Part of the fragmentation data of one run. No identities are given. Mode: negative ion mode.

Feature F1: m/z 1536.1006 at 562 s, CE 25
mz,intensity
764.522,100
765.526,88
329.249,81
255.233,48
301.218,37
283.265,37
330.253,24
303.233,23
285.259,18
302.220,15
279.233,14
281.248,11
140.011,9
452.278,9
256.237,8
280.237,8
284.269,7
286.263,6
269.248,6
855.612,5
189.864,5
257.231,5
453.286,5
76.424,5
183.928,5
89.937,4
197.206,4
88.924,4

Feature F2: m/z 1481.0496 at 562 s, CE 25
mz,intensity
279.233,100
740.521,44
281.248,28
255.233,16
714.514,16
766.529,14
280.237,13
329.250,12
715.514,8
551.175,7
156.850,7
438.902,7
100.011,7
399.072,6
250.852,6

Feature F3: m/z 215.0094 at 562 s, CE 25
mz,intensity
215.009,100
215.127,1
214.960,1
215.048,1
215.058,1

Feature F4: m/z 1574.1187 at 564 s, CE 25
mz,intensity
740.524,100
279.233,98
305.249,62
281.248,41
255.233,27
329.248,9
764.514,8
452.278,7
303.234,6
301.211,5
478.296,5
140.011,4
196.037,4
82.280,3
740.373,3
739.516,3

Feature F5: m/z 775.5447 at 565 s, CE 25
mz,intensity
715.577,100
327.233,96
775.544,79
328.237,51
283.241,32
283.266,26
284.246,21
465.308,21
464.314,17
168.042,10
301.234,8
446.306,5
281.245,5
229.195,5
124.999,4
447.303,3
78.958,3

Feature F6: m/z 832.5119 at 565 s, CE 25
mz,intensity
329.249,100
764.523,95
255.233,48
285.258,14
283.264,13
772.562,12
303.232,11
452.278,11
279.231,9
832.516,9
480.318,8
443.978,7
132.118,6

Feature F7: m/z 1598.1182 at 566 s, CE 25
mz,intensity
764.524,100
329.248,77
255.233,41
301.218,18
285.259,16
452.278,10
303.232,9
283.266,8
281.248,5
140.011,4
231.211,4
257.227,3
84.946,3
327.232,3

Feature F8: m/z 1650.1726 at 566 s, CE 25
mz,intensity
279.233,100
818.573,89
756.555,82
819.576,79
327.233,71
757.558,66
269.248,39
283.270,34
280.237,27
328.237,18
301.228,15
270.253,11
508.343,9
494.328,8
279.199,7
816.570,7
284.271,6
98.269,6
218.618,6
284.242,6
877.661,6
126.220,6
168.043,5
455.387,5
195.778,5
418.225,5
144.901,5
88.290,4
155.220,4
818.728,4

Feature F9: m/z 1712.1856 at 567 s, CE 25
mz,intensity
818.571,100
819.574,94
327.233,89
283.270,46
328.236,26
508.341,16
283.238,11
284.274,11
509.344,6
168.043,5
229.196,4
90.952,4
91.063,4
284.242,4
879.593,4
224.069,3
878.595,3

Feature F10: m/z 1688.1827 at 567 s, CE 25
mz,intensity
331.264,100
818.571,85
819.574,79
794.571,79
795.575,69
327.232,63
255.233,44
283.269,36
332.268,29
328.235,21
284.268,10
480.308,8
508.338,7
168.041,7
152.793,6
256.239,6
1424.104,5
131.557,5
301.215,5
305.248,5
94.317,5
347.405,5
136.964,4
80.413,4

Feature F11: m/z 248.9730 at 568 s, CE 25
mz,intensity
248.973,100
249.149,1
248.911,1
249.035,1

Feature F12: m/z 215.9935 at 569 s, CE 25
mz,intensity
215.993,100
144.009,2

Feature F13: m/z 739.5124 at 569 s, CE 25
mz,intensity
303.233,100
304.236,93
739.512,59
255.233,47
256.236,26
453.283,12
452.275,9
140.011,6
260.246,6
196.037,6
259.242,6
279.234,4
305.243,4

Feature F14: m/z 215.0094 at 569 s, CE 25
mz,intensity
215.009,100
215.127,1
215.059,1
214.961,1
215.048,1

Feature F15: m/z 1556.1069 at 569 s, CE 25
mz,intensity
303.233,100
722.514,69
436.283,15
259.243,6
418.273,5

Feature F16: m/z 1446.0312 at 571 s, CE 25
mz,intensity
303.233,100
723.518,45
722.512,45
304.236,31
436.284,16
259.243,5
418.274,5
437.286,4

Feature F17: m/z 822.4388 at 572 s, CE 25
mz,intensity
822.434,100
762.396,57
303.233,50
502.206,42
375.229,35
159.893,27
804.426,22
196.894,19
754.536,19
304.237,15
141.960,14
460.170,14
305.239,13
179.891,12
393.244,10
500.183,10
78.958,9
483.122,8
269.248,7
158.893,7
522.510,7
210.221,7
385.370,6
333.274,6
111.051,6
180.899,6
282.251,6
271.254,6
186.208,5

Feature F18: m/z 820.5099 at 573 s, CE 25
mz,intensity
303.233,100
752.523,57
269.249,35
328.236,32
327.233,30
331.264,24
283.269,23
284.274,20
329.239,20
281.249,16
301.221,13
466.294,11
357.280,7
509.347,6
259.243,6
255.232,6
510.345,5
168.041,5
285.274,5
283.236,5
760.580,4

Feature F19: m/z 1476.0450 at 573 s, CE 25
mz,intensity
303.233,100
752.525,32
722.514,31
269.248,18
279.233,9
229.823,8
305.246,7
436.284,6
741.527,6
110.947,6
98.981,4
281.248,4
301.231,4

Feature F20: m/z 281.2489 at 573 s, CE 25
mz,intensity
281.248,100
281.214,7
281.139,4
281.178,4
281.285,2

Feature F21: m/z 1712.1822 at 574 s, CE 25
mz,intensity
818.570,100
819.572,86
327.233,74
283.269,46
328.237,21
508.341,16
301.214,15
284.271,8
1438.395,6
1146.098,5
853.270,5
471.006,5
144.540,5
533.138,5
782.743,5
139.508,4
511.307,4

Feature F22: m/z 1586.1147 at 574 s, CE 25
mz,intensity
303.233,100
752.522,85
269.248,37
715.575,13
301.226,12
716.579,12
259.243,7
466.298,7
792.547,6
255.232,6
524.275,5
274.536,5
433.147,4
89.577,4
300.665,4
79.435,4
162.159,4
93.383,4
111.433,4
96.989,3

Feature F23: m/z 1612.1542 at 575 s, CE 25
mz,intensity
255.233,100
819.575,67
818.571,59
718.539,55
327.233,51
719.542,47
283.269,27
256.236,20
328.235,18
508.343,9
283.236,6
168.042,5
284.267,4
509.343,4
480.310,4
778.554,4
779.547,3
301.240,3

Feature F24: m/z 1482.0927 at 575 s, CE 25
mz,intensity
303.233,100
748.529,76
329.249,21
462.299,15
259.243,7
301.239,4
444.289,4
436.285,3
722.509,3

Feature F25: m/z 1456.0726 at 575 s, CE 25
mz,intensity
303.233,100
722.514,73
436.283,16
259.243,7
418.275,5

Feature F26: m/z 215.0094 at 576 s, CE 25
mz,intensity
215.009,100
215.128,1
215.058,1
215.049,1
214.971,1
214.961,1

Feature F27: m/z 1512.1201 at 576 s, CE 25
mz,intensity
255.233,100
718.539,96
778.558,7
480.309,5
716.580,4
79.837,3
717.582,3

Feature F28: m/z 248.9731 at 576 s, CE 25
mz,intensity
248.973,100
249.035,1
248.912,1
249.149,1

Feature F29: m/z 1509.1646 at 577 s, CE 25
mz,intensity
715.577,100
303.233,9
255.233,8
718.538,7
749.528,5
748.535,5
329.249,4
168.043,4
79.508,4

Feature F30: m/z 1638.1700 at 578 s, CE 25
mz,intensity
818.572,100
281.248,87
744.556,85
327.233,53
255.233,34
283.270,25
301.227,22
508.342,11
878.586,7
283.237,7
168.042,5
98.277,4
804.577,4
224.070,4
90.952,4
726.713,4
149.873,3
130.628,3
115.596,3
161.118,3

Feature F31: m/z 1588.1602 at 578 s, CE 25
mz,intensity
255.233,100
718.541,68
303.234,67
794.567,43
795.575,42
719.539,36
301.239,23
304.236,21
256.236,20
768.547,19
281.248,17
744.547,17
745.562,17
87.659,15
600.768,15
413.663,14
283.263,14
244.482,13
166.835,12
130.407,12

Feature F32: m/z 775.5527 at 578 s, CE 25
mz,intensity
715.576,100
168.042,10

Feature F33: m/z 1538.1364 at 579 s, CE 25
mz,intensity
255.233,100
744.556,79
718.540,76
281.248,62
480.310,8
778.556,5
716.578,5
804.577,5
717.583,4

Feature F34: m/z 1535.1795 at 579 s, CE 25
mz,intensity
715.577,100
744.556,8
281.249,6
168.042,4
329.249,4
79.508,3

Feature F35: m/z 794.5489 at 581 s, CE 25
mz,intensity
303.233,100
281.248,83
744.556,56
283.264,39
255.233,32
508.342,8
259.244,6
480.311,5
168.041,5
224.068,4
301.229,3

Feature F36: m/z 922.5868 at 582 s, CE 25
mz,intensity
922.584,100
327.233,90
790.539,84
112.985,57
283.271,42
480.310,17
283.237,15
152.996,13
832.550,12
301.213,12
419.257,9
301.246,8
226.865,7
163.003,6

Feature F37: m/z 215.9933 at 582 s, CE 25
mz,intensity
215.993,100
144.008,2

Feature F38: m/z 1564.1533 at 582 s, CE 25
mz,intensity
744.555,100
281.248,83
255.233,29
804.576,6
480.309,6
82.728,4

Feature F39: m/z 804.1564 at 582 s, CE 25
mz,intensity
281.249,100
744.556,68
255.233,35
480.309,6

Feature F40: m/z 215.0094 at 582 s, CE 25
mz,intensity
215.009,100
215.128,1
215.059,1
215.049,1
214.961,1

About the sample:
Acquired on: Thermo Q Exactive Plus Orbitrap
Preparation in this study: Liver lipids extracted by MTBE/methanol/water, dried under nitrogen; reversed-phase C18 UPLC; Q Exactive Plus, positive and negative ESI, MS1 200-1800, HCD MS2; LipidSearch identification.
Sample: run type: pooled QC; method: negative mode, reversed phase C18; material: Liver; chromatography: Reversed phase; ACQUITY UPLC CSH C18 (100 x 2.1mm,1.7um)
Dataset: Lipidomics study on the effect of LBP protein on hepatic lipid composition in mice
